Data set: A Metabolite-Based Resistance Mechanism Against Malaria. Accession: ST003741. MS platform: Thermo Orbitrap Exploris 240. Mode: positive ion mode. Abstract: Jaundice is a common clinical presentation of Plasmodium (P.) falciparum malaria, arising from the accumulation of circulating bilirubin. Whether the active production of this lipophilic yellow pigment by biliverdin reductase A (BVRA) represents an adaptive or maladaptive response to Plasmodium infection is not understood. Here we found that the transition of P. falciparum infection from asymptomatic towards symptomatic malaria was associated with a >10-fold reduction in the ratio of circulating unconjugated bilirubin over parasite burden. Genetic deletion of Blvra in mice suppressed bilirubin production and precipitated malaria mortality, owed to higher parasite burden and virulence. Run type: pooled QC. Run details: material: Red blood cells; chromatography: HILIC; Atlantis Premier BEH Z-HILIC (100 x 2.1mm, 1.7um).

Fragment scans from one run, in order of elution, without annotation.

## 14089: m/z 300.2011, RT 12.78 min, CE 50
++++ (50-100%) at m/z 228.4304 67.4354 157.8203 254.2393 56.4890.

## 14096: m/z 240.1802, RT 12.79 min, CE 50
++++ (50-100%) at m/z 218.8065 52.9439 75.9246 84.9994.

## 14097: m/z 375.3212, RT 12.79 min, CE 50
++++ (50-100%) at m/z 268.0450 318.0626 250.1146 250.2237 70.0702.

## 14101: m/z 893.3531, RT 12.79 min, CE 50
++++ (50-100%) at m/z 110.0714.
+++ (20-50%) at m/z 120.0811 129.1026.
++ (5-20%) at m/z 557.3861.

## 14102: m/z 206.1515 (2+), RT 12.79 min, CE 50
++++ (50-100%) at m/z 206.1523.
+++ (20-50%) at m/z 84.0806 57.9278 50.3875 87.2725 57.6592 262.9310 50.1715 137.9066 121.5342.

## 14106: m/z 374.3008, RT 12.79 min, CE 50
++++ (50-100%) at m/z 209.6662 75.8708 59.0060 130.5299 124.5370 58.4331 121.0567.

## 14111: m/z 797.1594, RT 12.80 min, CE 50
++++ (50-100%) at m/z 799.1520 1318.2627 1387.7094 1081.3701.

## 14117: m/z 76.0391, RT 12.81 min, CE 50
++++ (50-100%) at m/z 65.1718.

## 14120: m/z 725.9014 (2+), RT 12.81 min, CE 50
++++ (50-100%) at m/z 190.4393 228.4358 417.7580 205.9700.

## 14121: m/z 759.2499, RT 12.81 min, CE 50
++++ (50-100%) at m/z 110.0713 84.0806.
+++ (20-50%) at m/z 502.9181 129.1022.

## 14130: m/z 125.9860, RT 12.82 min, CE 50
++++ (50-100%) at m/z 108.0445 84.9599 55.9053.
+++ (20-50%) at m/z 62.0222 40.9642.

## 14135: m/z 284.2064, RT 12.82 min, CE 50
++++ (50-100%) at m/z 228.4208 60.3338 68.1669 190.4309 108.5057 51.3350 83.2163.

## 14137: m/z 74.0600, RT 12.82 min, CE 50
++++ (50-100%) at m/z 46.0651.

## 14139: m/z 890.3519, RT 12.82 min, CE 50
++++ (50-100%) at m/z 767.4502.

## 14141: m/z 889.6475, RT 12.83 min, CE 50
++++ (50-100%) at m/z 110.0715.
+++ (20-50%) at m/z 137.9575 376.6570 124.6007.

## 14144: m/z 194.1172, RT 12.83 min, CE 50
++++ (50-100%) at m/z 135.0441 194.1170.
+++ (20-50%) at m/z 107.0492 58.0652.
++ (5-20%) at m/z 46.9175 53.0263 170.1467.

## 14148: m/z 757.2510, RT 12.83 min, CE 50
++++ (50-100%) at m/z 683.7928 424.3887 452.7329 501.7415.

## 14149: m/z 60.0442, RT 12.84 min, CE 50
++++ (50-100%) at m/z 60.0443.
+++ (20-50%) at m/z 43.0178.
+ (0-5%) at m/z 42.0337.

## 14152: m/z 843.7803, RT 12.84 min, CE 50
++++ (50-100%) at m/z 110.0713.
+++ (20-50%) at m/z 120.0808.
++ (5-20%) at m/z 129.1020 651.6572.

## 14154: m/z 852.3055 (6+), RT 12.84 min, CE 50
++++ (50-100%) at m/z 4140.0122 810.2104 604.0544 459.6653.

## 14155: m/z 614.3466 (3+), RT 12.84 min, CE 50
++++ (50-100%) at m/z 241.3510 193.1724 184.0954.

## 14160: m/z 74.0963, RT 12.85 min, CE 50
++++ (50-100%) at m/z 74.0964.
++ (5-20%) at m/z 46.0651.

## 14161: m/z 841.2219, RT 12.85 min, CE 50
++++ (50-100%) at m/z 654.3548 728.1674.

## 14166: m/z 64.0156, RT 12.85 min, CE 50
++++ (50-100%) at m/z 49.2522 50.5909 42.4472.

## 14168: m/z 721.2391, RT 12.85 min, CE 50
++++ (50-100%) at m/z 110.0710 228.4210.
+++ (20-50%) at m/z 253.9346 102.4141 669.7834 242.6597 94.7977 93.4976 164.4815 102.5520 110.7010.

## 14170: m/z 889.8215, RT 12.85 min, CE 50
++++ (50-100%) at m/z 110.0712.
+++ (20-50%) at m/z 129.1024 120.0807.
++ (5-20%) at m/z 117.8782.

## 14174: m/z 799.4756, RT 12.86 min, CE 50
++++ (50-100%) at m/z 110.0713 84.0808.
+++ (20-50%) at m/z 86.0963 120.0808 129.1025.

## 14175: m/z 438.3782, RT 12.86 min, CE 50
++++ (50-100%) at m/z 94.4506 53.3763 104.2542 79.5224 121.3192.

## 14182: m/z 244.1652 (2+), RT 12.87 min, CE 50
++++ (50-100%) at m/z 70.0650.
+++ (20-50%) at m/z 84.0808.
++ (5-20%) at m/z 244.1664 129.1019 130.0872 147.1129 238.3626 60.7409 116.1244.

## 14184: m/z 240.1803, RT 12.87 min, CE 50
++++ (50-100%) at m/z 120.8017 158.7744 72.3440.

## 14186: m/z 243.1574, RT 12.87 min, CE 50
++++ (50-100%) at m/z 84.0445 84.0807 163.7467 57.3257.
+++ (20-50%) at m/z 62.3802 61.4645 75.3065.

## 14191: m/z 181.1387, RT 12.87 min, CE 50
++++ (50-100%) at m/z 74.0785.
+++ (20-50%) at m/z 181.1399 121.0878 61.0591 135.1151.

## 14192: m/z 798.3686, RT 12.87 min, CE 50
++++ (50-100%) at m/z 110.0715 84.0807.
+++ (20-50%) at m/z 410.1905 236.3850 172.4958.

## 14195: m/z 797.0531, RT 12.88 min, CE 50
++++ (50-100%) at m/z 595.3320 667.7074.

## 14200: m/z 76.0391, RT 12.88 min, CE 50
++++ (50-100%) at m/z 76.0394 57.7977 42.4224.

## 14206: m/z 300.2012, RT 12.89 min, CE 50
++++ (50-100%) at m/z 126.1038 257.6613 86.2269 134.2015 73.8312.

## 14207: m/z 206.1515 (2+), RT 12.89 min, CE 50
++++ (50-100%) at m/z 206.1525 58.0649 228.4334 84.0815.
+++ (20-50%) at m/z 80.9010 244.2485 158.6315 295.7443 56.5208 84.8828 134.3920 246.4666 57.0389 59.3922 281.1171.

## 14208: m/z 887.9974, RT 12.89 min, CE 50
++++ (50-100%) at m/z 194.6110 734.6594 117.4385 118.5501 154.5050 187.9968.

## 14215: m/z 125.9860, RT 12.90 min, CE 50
++++ (50-100%) at m/z 108.0446.
+++ (20-50%) at m/z 94.7214 44.2047 40.1696 45.1256.

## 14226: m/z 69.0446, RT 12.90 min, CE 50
++++ (50-100%) at m/z 69.0447.
++ (5-20%) at m/z 41.8858.

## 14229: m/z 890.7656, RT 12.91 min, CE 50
++++ (50-100%) at m/z 767.4541 768.4359 654.3621 599.9578 776.3472 442.0428.

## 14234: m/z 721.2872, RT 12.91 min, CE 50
++++ (50-100%) at m/z 84.0807 419.9555 464.5402 391.1817.

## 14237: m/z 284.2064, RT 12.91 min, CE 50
++++ (50-100%) at m/z 86.3798 176.2174 61.9426 187.7162 88.4157 78.4259 71.0305 70.2474.

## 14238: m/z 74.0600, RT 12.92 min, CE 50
++++ (50-100%) at m/z 46.0651.
++ (5-20%) at m/z 74.0601.

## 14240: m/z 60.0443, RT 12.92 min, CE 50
++++ (50-100%) at m/z 60.0444.
+++ (20-50%) at m/z 43.0178.
+ (0-5%) at m/z 42.0339 52.2785 42.2702 53.9370.

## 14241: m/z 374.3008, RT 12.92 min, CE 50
++++ (50-100%) at m/z 228.4267 246.4907 81.9248 65.3962 63.4871 59.2352.

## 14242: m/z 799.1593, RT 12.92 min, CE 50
++++ (50-100%) at m/z 110.0713 86.0964 84.0807.
+++ (20-50%) at m/z 224.5238 104.5672 109.7273.
++ (5-20%) at m/z 97.4282.

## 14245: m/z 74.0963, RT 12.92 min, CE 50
++++ (50-100%) at m/z 74.0964.
++ (5-20%) at m/z 46.0651.

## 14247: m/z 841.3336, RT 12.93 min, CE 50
++++ (50-100%) at m/z 478.5539.

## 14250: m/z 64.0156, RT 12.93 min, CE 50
++++ (50-100%) at m/z 57.2051.

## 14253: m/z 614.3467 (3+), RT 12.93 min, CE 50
++++ (50-100%) at m/z 1330.0038 719.7800 287.8582 283.3051 155.6709.
